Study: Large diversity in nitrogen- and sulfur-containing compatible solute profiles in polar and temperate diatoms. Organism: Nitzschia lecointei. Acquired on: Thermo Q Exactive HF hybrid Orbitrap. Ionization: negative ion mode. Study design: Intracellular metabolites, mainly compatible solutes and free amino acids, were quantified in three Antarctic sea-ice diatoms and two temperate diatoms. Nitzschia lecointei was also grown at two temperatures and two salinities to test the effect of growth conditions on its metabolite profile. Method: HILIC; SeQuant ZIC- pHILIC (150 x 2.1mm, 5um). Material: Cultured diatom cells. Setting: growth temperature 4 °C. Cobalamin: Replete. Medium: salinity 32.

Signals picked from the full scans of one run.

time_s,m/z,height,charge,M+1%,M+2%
782,96.969,1.3e5,-,-,-
783,157.123,2.1e5,-,-,-
783,665.216,2.1e5,-,-,-
784,131.035,7.8e5,-,-,-
784,90.009,4.3e5,-,-,-
784,119.024,2.0e5,-,-,-
784,100.985,1.9e5,-,-,-
784,93.008,1.8e5,-,-,-
784,135.055,1.5e5,-,-,-
784,116.024,1.5e5,-,-,-
784,225.089,1.5e5,-,-,-
784,210.078,1.4e5,-,-,-
784,88.003,1.3e5,-,-,-
784,412.196,1.3e5,-,-,-
784,146.024,1.2e5,-,-,-
784,183.067,1.2e5,-,-,-
784,180.958,9.0e4,-,-,-
784,164.035,7.1e4,-,-,-
785,88.039,1.1e5,-,-,-
787,132.029,5.7e5,-,-,-
787,175.036,3.9e5,-,-,-
787,282.041,2.7e5,-,-,-
787,179.056,2.7e5,-,-,-
787,141.001,1.3e5,-,-,-
787,168.981,1.8e5,-,-,-
787,173.046,1.4e5,-,-,-
787,103.998,1.3e5,-,-,-
787,133.040,1.3e5,-,-,-
787,102.055,1.0e5,-,-,-
788,241.012,3.9e5,-,-,-
788,110.035,3.5e5,-,-,-
788,111.055,2.9e5,-,-,-
788,124.051,2.9e5,-,-,-
788,137.035,1.3e5,-,-,-
789,60.967,7.3e5,-,-,-
789,66.009,4.2e5,-,-,-
789,61.017,3.4e5,-,-,-
789,138.066,3.2e5,-,-,-
789,65.997,3.1e5,-,-,-
789,114.019,2.6e5,-,-,-
789,111.019,1.6e5,-,-,-
789,187.062,1.5e5,-,-,-
789,96.056,1.4e5,-,-,-
790,206.163,1.0e5,-,-,-
792,60.869,7.5e5,-,-,-
792,604.316,3.0e5,-,-,-
792,284.137,1.9e5,-,-,-
792,190.073,1.5e5,-,-,-
792,143.107,1.1e5,-,-,-
792,96.969,1.1e5,-,-,-
793,257.174,1.7e5,-,-,-
794,323.133,6.2e5,-,-,-
794,133.013,4.5e5,-,-,-
794,430.206,4.0e5,-,-,-
794,61.010,1.3e5,-,-,-
794,201.640,1.0e5,-,-,-
795,274.161,2.8e5,-,-,-
795,339.110,3.0e5,-,-,-
795,87.044,1.1e5,-,-,-
796,197.140,1.4e5,-,-,-
796,304.153,1.1e5,-,-,-
797,323.145,5.8e5,-,-,-
797,604.340,4.4e5,-,-,-
797,84.008,1.9e5,-,-,-
797,112.998,1.8e5,-,-,-
797,283.153,1.7e5,-,-,-
797,201.644,1.4e5,-,-,-
797,91.021,1.4e5,-,-,-
797,135.029,1.1e5,-,-,-
797,115.003,9.6e4,-,-,-
798,148.051,7.8e5,-,-,-
798,92.024,7.6e5,-,-,-
798,82.029,7.6e5,-,-,-
798,122.035,6.2e5,-,-,-
798,150.067,5.7e5,-,-,-
798,107.024,4.4e5,-,-,-
798,175.062,4.4e5,-,-,-
798,65.997,4.0e5,-,-,-
798,159.067,3.8e5,-,-,-
798,121.040,2.6e5,-,-,-
798,96.008,2.4e5,-,-,-
798,149.046,2.4e5,-,-,-
798,137.035,1.8e5,-,-,-
798,191.093,1.2e5,-,-,-
798,165.078,1.1e5,-,-,-
799,61.001,6.6e5,-,-,-
799,60.869,6.0e5,-,-,-
799,61.004,2.4e5,-,-,-
799,237.125,1.1e5,-,-,-
800,60.979,3.6e5,-,-,-
800,123.901,1.3e5,-,-,-
801,64.000,1.5e5,-,-,-
801,701.301,1.4e5,-,-,-
801,116.024,1.3e5,-,-,-
801,339.904,1.0e5,-,-,-
802,125.035,2.3e5,-,-,-
803,103.998,1.7e5,-,-,-
803,260.145,1.4e5,-,-,-
803,827.268,8.6e4,-,-,-
803,149.008,6.4e5,-,-,-
803,61.036,3.5e5,-,-,-
803,100.039,9.8e4,-,-,-
804,191.019,1.4e5,-,-,-
804,116.934,9.4e4,-,-,-
805,173.046,1.8e5,-,-,-
805,330.190,1.8e5,-,-,-
805,190.073,1.5e5,-,-,-
805,143.107,1.4e5,-,-,-
805,146.024,1.2e5,-,-,-
806,99.019,3.1e5,-,-,-
806,93.008,2.2e5,-,-,-
806,75.993,2.0e5,-,-,-
806,111.019,1.1e5,-,-,-
807,138.970,2.5e5,-,-,-
807,260.137,1.6e5,-,-,-
808,130.040,7.5e5,-,-,-
808,429.222,6.5e5,-,-,-
808,171.067,6.4e5,-,-,-
808,90.009,5.0e5,-,-,-
808,116.927,4.8e5,-,-,-
808,133.051,4.7e5,-,-,-
808,147.067,4.1e5,-,-,-
808,186.078,3.8e5,-,-,-
808,198.078,3.1e5,-,-,-
808,177.078,2.3e5,-,-,-
808,61.005,2.2e5,-,-,-
808,367.036,2.1e5,-,-,-
808,160.051,1.8e5,-,-,-
808,184.062,1.8e5,-,-,-
808,96.056,1.7e5,-,-,-
809,92.049,1.9e5,-,-,-
809,139.973,1.8e5,-,-,-
809,362.051,1.7e5,-,-,-
809,142.981,1.4e5,-,-,-
810,142.972,4.9e5,-,-,-
810,97.979,3.0e5,-,-,-
810,173.083,1.6e5,-,-,-
810,571.333,1.4e5,-,-,-
810,115.039,1.3e5,-,-,-
811,60.869,6.0e5,-,-,-
811,164.082,9.4e4,-,-,-
812,238.945,4.6e5,-,-,-
813,158.008,4.4e5,-,-,-
813,259.023,3.4e5,-,-,-
813,137.040,2.8e5,-,-,-
814,205.160,6.0e5,-,-,-
814,196.885,2.1e5,-,-,-
814,339.905,1.7e5,-,-,-
815,152.917,7.2e5,-,-,-
815,61.027,3.5e5,-,-,-
815,96.713,7.6e5,-,-,-
816,232.875,5.3e5,-,-,-
818,81.952,5.9e5,-,-,-
818,96.932,5.1e5,-,-,-
818,96.983,4.9e5,-,-,-
818,60.979,3.5e5,-,-,-
819,107.024,6.8e5,-,-,-
819,86.024,3.9e5,-,-,-
819,60.957,3.7e5,-,-,-
820,100.959,5.3e5,-,-,-
821,95.951,7.0e5,-,-,-
821,595.067,4.3e5,-,-,-
821,218.905,4.0e5,-,-,-
822,198.919,6.0e5,-,-,-
822,332.838,2.9e5,-,-,-
822,194.228,2.6e5,-,-,-
823,61.017,5.5e5,-,-,-
823,60.957,3.1e5,-,-,-
824,61.017,6.8e5,-,-,-
824,96.888,6.5e5,-,-,-
824,218.894,2.5e5,-,-,-
825,581.051,5.4e5,-,-,-
825,198.927,4.5e5,-,-,-
825,412.832,3.6e5,-,-,-
826,314.876,4.3e5,-,-,-
827,483.083,7.0e5,-,-,-
827,213.073,3.5e5,-,-,-
828,236.884,4.3e5,-,-,-
828,96.985,4.2e5,-,-,-
829,385.115,3.7e5,-,-,-
829,254.894,3.5e5,-,-,-
829,60.869,7.7e5,-,-,-
829,61.036,4.6e5,-,-,-
829,60.947,4.5e5,-,-,-
829,227.485,4.4e5,-,-,-
829,97.048,4.0e5,-,-,-
829,255.233,3.5e5,-,-,-
833,189.078,3.7e5,-,-,-
833,177.078,3.4e5,-,-,-
833,121.040,3.0e5,-,-,-
834,227.481,2.6e5,-,-,-
835,175.062,3.8e5,-,-,-
835,337.907,2.2e5,-,-,-
835,119.024,2.2e5,-,-,-
835,190.073,2.2e5,-,-,-
835,249.970,2.1e5,-,-,-
837,61.005,2.2e5,-,-,-
838,275.089,4.4e5,-,-,-
838,103.998,2.0e5,-,-,-
838,115.039,1.2e5,-,-,-
839,60.869,7.3e5,-,-,-
840,196.885,2.9e5,-,-,-
840,261.073,1.9e5,-,-,-
840,336.859,1.4e5,-,-,-
840,95.975,1.3e5,-,-,-
841,165.040,5.7e5,-,-,-
841,60.947,4.0e5,-,-,-
841,209.030,3.6e5,-,-,-
841,259.023,2.2e5,-,-,-
841,114.935,1.9e5,-,-,-
843,301.164,4.3e5,-,-,-
843,108.019,2.7e5,-,-,-
844,133.040,2.5e5,-,-,-
844,216.089,1.9e5,-,-,-
844,61.010,1.5e5,-,-,-
844,238.879,1.4e5,-,-,-
845,149.008,2.3e5,-,-,-
845,294.994,1.5e5,-,-,-
845,115.075,1.3e5,-,-,-
846,128.967,1.2e5,-,-,-
847,212.989,6.8e5,-,-,-
848,61.017,4.1e5,-,-,-
848,61.027,3.2e5,-,-,-
848,231.000,2.0e5,-,-,-
848,195.992,1.1e5,-,-,-
848,158.047,1.2e5,-,-,-
848,72.008,1.0e5,-,-,-
849,126.988,2.4e5,-,-,-
849,164.046,2.0e5,-,-,-
849,140.046,1.5e5,-,-,-
849,165.078,1.4e5,-,-,-
849,191.093,8.0e4,-,-,-
850,60.967,5.0e5,-,-,-
850,87.008,2.9e5,-,-,-
850,64.000,1.3e5,-,-,-
850,206.163,8.9e4,-,-,-
851,129.018,3.7e5,-,-,-
851,101.023,2.1e5,-,-,-
851,85.028,2.0e5,-,-,-
852,611.146,2.6e5,-,-,-
853,152.046,1.6e5,-,-,-
853,189.040,1.3e5,-,-,-
853,84.019,1.1e5,-,-,-
854,67.029,1.9e5,-,-,-
854,108.056,1.4e5,-,-,-
854,72.992,1.3e5,-,-,-
854,87.044,1.2e5,-,-,-
855,122.035,5.6e5,-,-,-
855,107.024,4.8e5,-,-,-
855,66.009,4.6e5,-,-,-
855,144.056,3.2e5,-,-,-
855,61.017,2.9e5,-,-,-
855,134.071,2.1e5,-,-,-
855,94.029,1.8e5,-,-,-
855,123.019,1.6e5,-,-,-
855,110.043,1.6e5,-,-,-
855,141.001,1.6e5,-,-,-
855,216.089,1.5e5,-,-,-
855,89.013,1.5e5,-,-,-
855,150.030,1.5e5,-,-,-
855,108.039,1.5e5,-,-,-
855,158.934,1.1e5,-,-,-
855,185.083,1.0e5,-,-,-
856,133.059,1.3e5,-,-,-
856,192.910,1.2e5,-,-,-
856,127.050,1.0e5,-,-,-
857,554.124,2.7e5,-,-,-
857,135.030,9.2e4,-,-,-
858,61.027,3.2e5,-,-,-
858,73.028,1.1e5,-,-,-
858,114.935,1.0e5,-,-,-
859,227.482,1.9e5,-,-,-
859,101.060,1.0e5,-,-,-
859,314.865,8.6e4,-,-,-
860,161.083,1.5e5,-,-,-
860,100.039,1.1e5,-,-,-
860,164.082,9.6e4,-,-,-
861,60.978,3.2e5,-,-,-
862,115.075,1.4e5,-,-,-
862,112.998,1.2e5,-,-,-
863,60.869,7.2e5,-,-,-
863,61.001,4.8e5,-,-,-
863,238.870,1.7e5,-,-,-
863,114.935,1.5e5,-,-,-
864,158.934,6.9e4,-,-,-
865,175.024,2.2e5,-,-,-
865,234.923,1.0e5,-,-,-
866,497.103,1.5e5,-,-,-
866,237.125,1.1e5,-,-,-
867,818.765,1.2e5,-,-,-
868,166.054,2.1e5,-,-,-
869,60.869,6.6e5,-,-,-
869,61.002,5.3e5,-,-,-
869,61.027,3.0e5,-,-,-
870,818.263,1.3e5,-,-,-
871,134.071,1.7e5,-,-,-
872,134.035,7.6e5,-,-,-
872,163.062,6.9e5,-,-,-
872,159.067,5.8e5,-,-,-
872,150.066,5.6e5,-,-,-
872,123.055,5.5e5,-,-,-
872,186.078,4.4e5,-,-,-
872,162.067,4.3e5,-,-,-
872,147.067,3.8e5,-,-,-
872,189.078,3.6e5,-,-,-
872,121.040,3.4e5,-,-,-
872,144.056,3.0e5,-,-,-
872,172.062,2.9e5,-,-,-
872,187.062,2.3e5,-,-,-
872,202.073,2.0e5,-,-,-
872,156.942,2.0e5,-,-,-
872,150.030,1.5e5,-,-,-
872,228.089,1.4e5,-,-,-
872,166.062,1.4e5,-,-,-
872,127.050,1.1e5,-,-,-
873,133.051,5.6e5,-,-,-
873,133.040,2.8e5,-,-,-
873,89.013,2.7e5,-,-,-
873,119.024,2.4e5,-,-,-
873,201.078,2.0e5,-,-,-
873,237.871,1.8e5,-,-,-
873,210.078,1.7e5,-,-,-
873,108.056,1.7e5,-,-,-
873,183.067,1.4e5,-,-,-
873,239.871,1.2e5,-,-,-
873,242.873,1.2e5,-,-,-
873,176.083,1.2e5,-,-,-
874,234.872,1.7e5,-,-,-
874,240.871,2.1e5,-,-,-
874,236.871,1.2e5,-,-,-
874,171.012,1.1e5,-,-,-
875,160.051,2.8e5,-,-,-
875,185.083,1.4e5,-,-,-
875,162.893,1.3e5,-,-,-
875,156.056,1.2e5,-,-,-
875,143.036,8.6e4,-,-,-
876,117.018,1.9e5,-,-,-
876,115.039,1.3e5,-,-,-
877,84.008,1.3e5,-,-,-
877,115.003,9.9e4,-,-,-
878,120.056,7.7e5,-,-,-
878,107.024,6.7e5,-,-,-
878,171.067,6.1e5,-,-,-
878,175.062,5.4e5,-,-,-
878,90.009,4.1e5,-,-,-
878,60.869,3.8e5,-,-,-
878,149.046,3.6e5,-,-,-
878,198.078,3.5e5,-,-,-
878,93.008,3.5e5,-,-,-
878,108.019,3.3e5,-,-,-
878,216.089,2.9e5,-,-,-
878,116.024,2.7e5,-,-,-
878,173.083,2.7e5,-,-,-
878,146.072,2.7e5,-,-,-
878,137.035,2.4e5,-,-,-
878,161.046,2.4e5,-,-,-
878,135.055,2.2e5,-,-,-
878,174.067,2.2e5,-,-,-
878,164.046,2.2e5,-,-,-
878,152.046,2.1e5,-,-,-
878,225.089,1.9e5,-,-,-
878,203.094,1.8e5,-,-,-
878,166.061,1.7e5,-,-,-
878,139.050,1.5e5,-,-,-
878,188.057,1.3e5,-,-,-
878,191.057,1.3e5,-,-,-
878,165.078,1.1e5,-,-,-
878,164.082,1.0e5,-,-,-
879,61.004,1.8e5,-,-,-
879,133.013,9.9e4,-,-,-
879,191.093,9.8e4,-,-,-
880,61.017,3.0e5,-,-,-
880,386.034,2.8e5,-,-,-
880,95.979,1.7e5,-,-,-
880,73.028,1.2e5,-,-,-
880,114.935,1.0e5,-,-,-
880,96.969,8.8e4,-,-,-
881,192.910,9.7e4,-,-,-
882,111.008,1.4e5,-,-,-
882,72.008,1.4e5,-,-,-
882,148.952,1.2e5,-,-,-
882,102.055,8.9e4,-,-,-
883,82.040,5.6e5,-,-,-
883,125.035,3.5e5,-,-,-
883,138.066,3.4e5,-,-,-
883,99.019,3.2e5,-,-,-
883,161.083,1.3e5,-,-,-
883,123.019,1.2e5,-,-,-
884,213.074,1.9e5,-,-,-
884,123.901,1.1e5,-,-,-
885,87.019,1.2e5,-,-,-
885,87.044,1.1e5,-,-,-
885,146.024,1.1e5,-,-,-
886,60.957,2.4e5,-,-,-
886,150.030,1.4e5,-,-,-
886,91.021,1.2e5,-,-,-
886,196.063,1.1e5,-,-,-
886,112.039,8.4e4,-,-,-
887,105.045,7.8e5,-,-,-
887,122.035,7.8e5,-,-,-
